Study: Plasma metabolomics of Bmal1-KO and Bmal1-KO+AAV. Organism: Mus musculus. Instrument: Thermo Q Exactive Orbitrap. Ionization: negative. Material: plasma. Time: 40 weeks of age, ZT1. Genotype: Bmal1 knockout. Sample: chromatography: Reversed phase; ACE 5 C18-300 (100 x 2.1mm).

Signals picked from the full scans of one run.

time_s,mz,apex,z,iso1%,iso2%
179,150.983,1.0e5,-,-,-
180,90.027,9.2e4,-,-,-
182,146.961,7.6e4,-,-,-
182,347.109,1.1e5,-,-,-
183,333.057,1.1e5,1,13,-
183,357.055,4.7e5,1,13,3
183,111.020,2.3e5,-,-,-
183,379.037,2.2e5,1,13,3
184,167.046,3.0e5,-,-,-
184,411.115,1.3e5,1,20,3
184,200.056,1.0e5,1,9,-
184,359.109,2.0e5,1,10,-
185,256.094,9.6e4,1,8,-
186,251.067,6.4e5,1,12,-
188,341.071,1.7e5,1,13,-
188,184.072,2.1e5,1,6,-
188,263.055,1.8e5,1,9,34
188,317.110,1.6e5,-,-,-
188,124.040,1.5e5,-,-,-
189,285.061,2.6e5,1,13,-
189,89.991,9.1e4,-,-,-
190,147.066,7.9e4,1,7,-
190,343.125,4.3e5,1,14,-
191,360.127,5.0e5,1,15,-
191,116.071,4.4e5,1,5,-
192,138.019,1.5e5,1,7,-
192,146.082,9.0e4,1,7,-
193,257.075,1.6e5,1,12,-
194,227.053,2.5e5,-,-,-
194,253.069,3.2e5,1,13,-
194,251.014,2.1e5,-,-,-
195,167.035,6.2e5,1,9,1
195,200.017,1.2e5,1,7,-
195,172.998,1.4e5,-,-,-
196,244.997,8.9e4,-,-,-
196,199.072,8.4e4,1,9,-
201,147.066,2.1e5,1,8,-
201,206.972,8.0e4,1,4,-
202,207.931,1.1e5,-,-,-
202,257.089,9.3e4,1,10,-
